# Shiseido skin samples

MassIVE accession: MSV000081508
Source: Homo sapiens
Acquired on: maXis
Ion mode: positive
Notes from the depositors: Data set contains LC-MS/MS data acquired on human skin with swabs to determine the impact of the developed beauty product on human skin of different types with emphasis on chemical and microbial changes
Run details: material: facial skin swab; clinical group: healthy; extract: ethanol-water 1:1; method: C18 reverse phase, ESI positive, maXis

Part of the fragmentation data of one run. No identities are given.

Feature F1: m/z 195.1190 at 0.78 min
m/z (Th),Abundance
89.061,26
90.065,10
107.067,3
110.103,4
133.083,31
135.045,6
143.995,1
158.956,4
166.020,3
170.972,7
175.972,5
176.986,14
177.026,5
177.105,5
179.010,3
179.093,4
195.120,100

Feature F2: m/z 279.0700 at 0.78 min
m/z (Th),Abundance
100.989,12
130.098,17
136.069,18
140.073,29
145.017,20
151.036,19
163.028,10
187.081,24
189.038,11
191.056,29
201.097,26
207.051,51
225.072,27
233.047,17
233.068,31
245.892,14
251.084,100
251.909,13

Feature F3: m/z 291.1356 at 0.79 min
m/z (Th),Abundance
157.082,100
158.087,8
291.139,67

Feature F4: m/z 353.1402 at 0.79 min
m/z (Th),Abundance
130.997,5
173.044,10
189.047,5
191.059,12
193.036,5
193.066,7
209.069,13
219.053,72
237.063,100
238.069,10
263.076,5
273.053,21
307.106,36
307.143,39
308.146,6
309.140,6
309.304,6
344.137,9

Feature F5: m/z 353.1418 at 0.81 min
m/z (Th),Abundance
173.048,6
189.044,6
191.055,8
209.069,10
219.052,67
237.064,100
238.063,8
268.109,4
307.101,21
307.140,26
308.114,6

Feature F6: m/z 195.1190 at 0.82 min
m/z (Th),Abundance
89.057,11
107.068,2
133.083,31
137.040,7
151.103,3
152.101,4
153.053,4
158.971,10
159.965,3
171.959,4
176.980,8
177.126,6
177.981,5
178.008,4
179.090,5
179.975,4
195.122,100

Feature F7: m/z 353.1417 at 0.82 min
m/z (Th),Abundance
173.047,8
189.047,6
191.057,30
207.046,4
209.069,25
219.051,56
237.063,100
238.064,9
307.141,56
308.141,7

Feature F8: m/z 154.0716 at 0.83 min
m/z (Th),Abundance
87.032,61
105.039,59
114.046,52
115.007,40
125.006,72
125.051,15
134.060,84
135.075,10
136.109,20
136.143,6
136.949,86
144.028,100
151.028,85
151.116,37

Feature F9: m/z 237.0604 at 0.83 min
m/z (Th),Abundance
112.987,6
115.008,16
140.047,5
147.039,8
149.012,8
151.027,17
159.969,7
181.066,9
189.044,7
191.059,37
192.104,6
206.019,10
209.069,54
217.942,7
219.015,6
219.053,100
227.083,9
228.042,7

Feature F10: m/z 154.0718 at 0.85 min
m/z (Th),Abundance
87.026,2
105.040,17
114.043,16
125.000,5
133.016,3
134.060,17
135.121,4
135.952,6
136.101,4
141.046,6
145.987,4
154.074,100

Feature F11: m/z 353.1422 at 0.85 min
m/z (Th),Abundance
191.059,16
207.053,5
209.071,12
219.055,60
220.057,5
237.063,100
238.067,6
307.105,7
307.144,35
308.146,5
353.147,4

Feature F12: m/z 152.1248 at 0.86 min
m/z (Th),Abundance
95.068,5
105.039,5
114.041,5
115.008,5
117.090,40
125.002,7
125.051,5
133.019,6
135.101,100
143.018,4

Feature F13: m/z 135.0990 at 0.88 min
m/z (Th),Abundance
77.053,21
99.080,21
117.091,100
118.095,28
131.974,32

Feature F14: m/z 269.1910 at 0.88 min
m/z (Th),Abundance
101.060,13
117.091,60
135.100,100
136.104,13
145.082,7
153.107,9
165.050,8
181.104,21
207.129,7
227.026,6
246.957,6
249.086,10
251.085,7
252.955,7
267.128,6

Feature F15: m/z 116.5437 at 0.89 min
m/z (Th),Abundance
105.036,100
114.047,76

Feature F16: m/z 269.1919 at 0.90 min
m/z (Th),Abundance
89.055,6
99.083,8
101.058,11
117.089,33
117.111,14
135.101,100
136.103,33
157.081,10
163.089,7
193.065,8
195.055,6
251.107,7
251.166,7
252.929,7
253.015,7
254.061,4

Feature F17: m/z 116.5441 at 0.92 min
m/z (Th),Abundance
96.032,24
105.036,100
114.042,80
115.005,22

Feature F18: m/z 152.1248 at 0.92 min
m/z (Th),Abundance
75.046,6
105.038,5
117.089,20
119.005,4
124.094,7
125.000,11
133.099,8
135.102,100
135.949,5
136.105,8
137.157,4

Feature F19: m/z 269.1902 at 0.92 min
m/z (Th),Abundance
117.090,79
133.085,20
135.078,7
135.101,100
145.070,15
157.083,11
183.072,11
189.041,11
216.946,14
227.178,7
234.943,13
234.979,10
241.109,12
245.138,12
252.959,10
254.177,8

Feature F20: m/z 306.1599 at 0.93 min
m/z (Th),Abundance
102.053,18
129.065,24
132.099,79
147.070,19
157.088,17
175.070,100
175.093,30
188.085,20
193.052,21
201.124,21
219.130,43
229.073,21
251.074,14
258.150,29
270.144,30
271.065,18
288.162,36
306.163,63

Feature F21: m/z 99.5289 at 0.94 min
m/z (Th),Abundance
80.997,100
90.523,96

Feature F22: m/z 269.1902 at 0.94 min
m/z (Th),Abundance
76.086,16
99.079,23
101.058,12
112.082,11
117.089,33
129.063,9
133.101,8
135.099,100
136.090,11
151.094,10
157.092,10
166.996,13
169.043,9
198.928,9
225.133,9
227.039,18
247.030,11
250.936,7

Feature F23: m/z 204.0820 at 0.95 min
m/z (Th),Abundance
97.029,36
114.054,75
115.056,74
121.025,47
132.099,22
155.055,27
162.072,87
165.029,39
176.102,47
184.967,100
186.013,39
186.083,30

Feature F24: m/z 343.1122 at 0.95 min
m/z (Th),Abundance
127.049,10
156.079,16
191.063,20
209.028,12
209.069,32
210.076,14
211.080,13
227.031,80
228.041,17
245.038,10
268.121,18
270.928,13
272.299,12
281.091,18
305.115,13
307.138,100
308.103,13
327.205,29

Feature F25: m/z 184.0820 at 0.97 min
m/z (Th),Abundance
96.033,30
105.037,27
117.040,51
126.041,62
126.064,19
127.892,18
131.973,30
135.018,21
135.052,60
138.962,29
143.960,22
149.083,30
154.075,27
159.969,100
164.970,15
166.988,37
177.980,16

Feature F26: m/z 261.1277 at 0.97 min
m/z (Th),Abundance
115.002,5
132.109,4
157.085,5
171.031,5
189.041,4
203.071,5
203.087,5
207.061,5
210.067,5
213.076,4
219.054,12
235.051,5
237.057,5
243.132,14
261.128,100

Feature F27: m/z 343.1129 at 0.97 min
m/z (Th),Abundance
110.074,13
173.045,14
191.057,16
207.050,11
209.078,33
210.052,13
210.070,9
211.014,13
224.119,12
227.033,79
228.098,10
229.029,16
252.097,16
270.028,11
307.141,100
328.145,9
330.796,14

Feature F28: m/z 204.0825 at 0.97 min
m/z (Th),Abundance
86.058,10
114.061,15
131.975,8
141.018,4
155.082,13
162.076,10
184.966,100
185.970,17
186.087,12
186.974,12
193.096,13
204.080,18

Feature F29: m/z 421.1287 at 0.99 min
m/z (Th),Abundance
157.085,8
171.030,12
174.050,14
193.056,38
194.058,22
211.059,16
217.101,8
218.107,9
241.034,34
247.086,8
259.052,15
260.050,15
285.065,9
287.042,48
290.785,9
305.053,100
306.049,9
351.015,11

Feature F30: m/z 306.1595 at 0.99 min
m/z (Th),Abundance
132.099,100
147.076,33
148.074,30
172.038,30
173.126,24
175.029,23
175.066,27
181.038,25
193.059,31
207.050,21
212.065,19
219.132,59
237.061,23
260.034,23
278.052,36
287.035,27
287.090,29
288.161,33

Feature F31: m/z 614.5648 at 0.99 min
m/z (Th),Abundance
87.028,22
154.075,100
173.044,17
280.892,10
306.128,14
307.136,19
335.854,15
374.936,18
402.863,17
403.949,13
409.912,12
418.978,11
422.953,19
433.938,25
478.207,7
547.541,48
554.305,20
556.528,20

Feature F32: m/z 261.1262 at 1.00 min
m/z (Th),Abundance
154.049,6
157.087,9
184.102,6
191.056,12
207.058,16
209.065,5
216.067,1
219.056,5
219.084,5
237.070,10
238.070,5
239.062,1
242.942,4
261.128,100

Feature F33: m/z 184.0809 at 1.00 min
m/z (Th),Abundance
97.966,26
99.945,34
108.959,60
117.037,62
126.044,67
131.971,31
135.082,23
143.995,24
144.027,42
148.989,39
153.030,36
154.075,43
156.133,38
159.967,100
177.977,26
181.070,38

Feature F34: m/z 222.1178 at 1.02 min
m/z (Th),Abundance
85.022,9
120.086,10
125.055,25
133.018,10
133.052,11
134.056,9
136.054,10
137.037,10
145.068,11
154.074,100
155.078,16
165.033,20
172.115,9
187.051,8
187.091,7
191.054,7
203.077,10
204.077,10

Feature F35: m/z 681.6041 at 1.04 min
m/z (Th),Abundance
154.051,23
154.074,97
157.081,31
171.034,45
221.122,22
307.140,30
484.001,20
504.081,27
509.929,14
519.391,25
520.440,33
533.298,8
547.537,100
548.031,21
557.035,32
558.532,30
614.581,33
615.041,21

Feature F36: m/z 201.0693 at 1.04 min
m/z (Th),Abundance
167.001,52
177.967,66
182.981,63
184.978,100
194.985,49

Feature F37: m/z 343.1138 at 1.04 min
m/z (Th),Abundance
149.011,17
157.096,27
173.046,16
191.065,20
192.060,16
207.117,27
209.021,22
209.071,28
227.031,90
233.084,34
251.132,17
252.113,18
303.030,21
305.208,27
307.137,100
308.155,18
314.939,22
343.117,47

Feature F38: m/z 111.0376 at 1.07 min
m/z (Th),Abundance
79.020,69
92.987,36
97.029,100

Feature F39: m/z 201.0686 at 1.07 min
m/z (Th),Abundance
96.056,10
121.084,13
141.960,7
159.968,4
164.158,13
174.093,12
174.982,8
177.977,12
184.968,10
185.024,7
201.071,100

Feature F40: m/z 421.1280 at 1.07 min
m/z (Th),Abundance
115.109,18
157.082,21
173.130,12
211.063,62
241.022,19
243.129,12
259.048,14
263.075,14
278.953,17
280.079,12
285.071,11
287.042,33
289.087,11
305.052,100
307.060,14
307.116,15
319.059,13
394.956,17

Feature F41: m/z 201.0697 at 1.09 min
m/z (Th),Abundance
115.024,18
130.953,9
146.846,2
157.929,10
166.955,19
176.980,17
184.976,17
201.073,100

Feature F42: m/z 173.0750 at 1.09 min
m/z (Th),Abundance
106.962,11
114.040,2
133.978,10
135.063,7
138.964,2
154.054,5
169.944,7
173.078,100

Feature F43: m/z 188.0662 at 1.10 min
m/z (Th),Abundance
115.056,11
118.064,21
123.117,5
146.058,35
153.003,5
169.119,9
169.161,8
170.959,8
188.067,100

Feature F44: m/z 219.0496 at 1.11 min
m/z (Th),Abundance
108.968,6
112.988,26
113.990,20
133.987,4
154.075,90
158.087,22
173.041,14
174.045,32
178.015,6
183.052,25
191.057,22
192.082,13
200.990,20
207.054,34
209.069,43
219.049,100

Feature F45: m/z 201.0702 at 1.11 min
m/z (Th),Abundance
137.091,10
177.981,11
184.968,15
201.073,100

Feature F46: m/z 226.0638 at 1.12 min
m/z (Th),Abundance
166.957,29
184.984,100
191.058,47
203.934,21
207.933,57

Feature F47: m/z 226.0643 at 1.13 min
m/z (Th),Abundance
107.085,87
157.083,95
179.065,62
180.069,68
181.009,81
197.070,72
199.030,100
202.974,62

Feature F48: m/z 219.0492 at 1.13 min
m/z (Th),Abundance
114.042,44
130.983,42
131.001,35
151.039,51
158.094,30
186.075,31
189.045,77
191.057,23
201.018,32
204.081,6
207.049,9
209.073,100
209.135,55
217.108,43

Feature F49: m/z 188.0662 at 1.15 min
m/z (Th),Abundance
128.069,10
144.082,9
145.975,17
146.060,9
147.069,12
162.004,5
162.997,14
170.963,10
188.068,100

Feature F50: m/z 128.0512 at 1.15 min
m/z (Th),Abundance
99.002,69
105.039,100
108.959,40

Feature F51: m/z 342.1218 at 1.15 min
m/z (Th),Abundance
89.058,32
105.034,27
127.047,32
146.060,17
157.077,44
199.189,27
227.033,81
250.052,21
254.006,19
270.016,21
271.080,25
284.178,20
307.140,100
314.932,28
328.982,4
330.705,6
342.122,27

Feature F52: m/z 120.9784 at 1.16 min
m/z (Th),Abundance
84.959,100
102.971,29
105.066,12
120.982,24

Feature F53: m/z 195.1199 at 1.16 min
m/z (Th),Abundance
89.058,33
91.039,24
117.092,24
133.088,62
134.085,24
158.968,52
158.992,22
172.120,24
176.919,23
176.980,38
177.008,32
177.926,15
177.985,22
179.116,25
195.124,100

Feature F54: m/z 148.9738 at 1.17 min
m/z (Th),Abundance
84.961,76
96.033,100
102.968,24
113.963,54
127.014,35
130.040,33
132.005,53
138.991,46
148.973,30

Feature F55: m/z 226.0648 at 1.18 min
m/z (Th),Abundance
95.087,22
101.962,13
127.071,19
155.053,21
157.080,5
197.077,7
200.175,7
204.013,9
204.997,4
220.978,17
226.066,100

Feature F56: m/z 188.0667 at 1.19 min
m/z (Th),Abundance
84.963,20
113.059,11
113.968,12
117.066,15
118.065,34
125.982,17
134.936,5
143.067,8
144.081,18
146.057,44
170.058,15
173.117,18
179.024,15
188.067,100

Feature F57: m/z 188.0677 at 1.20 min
m/z (Th),Abundance
102.959,16
134.965,18
144.976,14
146.057,39
147.086,11
162.003,29
164.115,15
170.959,12
188.069,100

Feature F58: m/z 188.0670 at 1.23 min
m/z (Th),Abundance
118.063,12
144.079,13
146.060,13
160.938,17
162.003,21
170.066,10
170.964,11
183.963,8
188.070,100

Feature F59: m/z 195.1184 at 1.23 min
m/z (Th),Abundance
140.954,25
170.959,16
176.099,17
176.979,100
177.012,6
177.111,31
178.008,23
179.090,43
195.116,72

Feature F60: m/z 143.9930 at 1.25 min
m/z (Th),Abundance
84.960,92
99.002,16
101.068,23
102.973,28
110.005,23
111.037,36
120.982,19
125.979,24
133.050,31
133.978,45
134.977,24
138.992,31
143.994,100

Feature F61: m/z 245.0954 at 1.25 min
m/z (Th),Abundance
86.091,7
98.975,18
113.034,19
151.098,18
197.036,14
217.071,10
232.151,5
235.087,15
245.098,100

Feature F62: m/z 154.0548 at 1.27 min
m/z (Th),Abundance
106.991,19
111.040,15
114.041,17
125.001,12
129.987,12
133.013,14
133.838,4
134.985,14
135.079,10
154.058,100

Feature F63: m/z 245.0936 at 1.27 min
m/z (Th),Abundance
181.043,48
183.076,100
216.992,84
225.946,38

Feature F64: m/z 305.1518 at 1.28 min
m/z (Th),Abundance
186.017,23
187.102,21
191.050,23
205.262,13
207.055,16
211.892,36
251.045,27
260.047,21
268.129,22
277.053,16
278.078,20
286.780,10
286.896,15
289.265,16
293.904,28
299.904,22
303.094,24
305.153,100

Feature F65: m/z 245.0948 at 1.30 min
m/z (Th),Abundance
187.032,18
209.063,14
209.927,20
219.151,19
221.143,21
245.098,100

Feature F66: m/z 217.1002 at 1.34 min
m/z (Th),Abundance
86.098,6
105.055,7
157.083,9
189.040,4
193.005,5
193.129,5
215.092,7
217.104,100

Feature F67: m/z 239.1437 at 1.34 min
m/z (Th),Abundance
89.060,88
133.083,100
134.941,34
151.095,51
155.930,36
176.099,47
177.110,92
192.059,12
203.938,50
220.012,38
222.011,38

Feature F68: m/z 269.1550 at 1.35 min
m/z (Th),Abundance
85.064,13
89.062,12
101.058,16
102.058,13
135.098,22
139.081,15
157.085,45
158.086,20
183.061,13
207.122,24
216.875,13
229.086,25
229.124,16
234.951,12
234.979,20
242.035,15
253.993,11
269.158,100

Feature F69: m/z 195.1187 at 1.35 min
m/z (Th),Abundance
133.084,31
135.042,5
154.049,20
158.975,24
175.074,5
176.981,100
179.075,19
186.933,29
195.123,28

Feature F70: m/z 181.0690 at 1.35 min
m/z (Th),Abundance
128.038,10
134.006,11
136.075,8
141.956,14
141.985,9
159.969,32
177.972,9
181.072,100

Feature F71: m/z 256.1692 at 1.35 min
m/z (Th),Abundance
89.059,5
129.055,7
177.105,5
198.928,5
221.133,7
239.147,100
240.151,24
251.091,5
256.172,14

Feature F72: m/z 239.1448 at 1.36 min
m/z (Th),Abundance
89.058,20
107.075,7
121.080,7
133.085,41
133.127,13
151.101,14
177.119,19
191.059,14
209.063,8
211.130,9
220.058,8
221.077,8
223.149,11
235.188,4
237.080,8
237.137,2
239.148,100

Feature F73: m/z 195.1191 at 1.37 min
m/z (Th),Abundance
105.068,30
107.070,15
113.961,33
114.091,31
117.097,5
135.089,34
148.971,39
158.963,6
166.986,26
174.976,24
176.980,85
178.967,17
179.064,24
183.013,35
184.002,12
195.118,100

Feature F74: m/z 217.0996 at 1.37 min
m/z (Th),Abundance
151.031,7
157.083,27
169.040,7
170.965,7
173.047,6
176.978,1
177.126,6
182.955,6
191.065,8
198.955,4
207.064,6
217.103,100
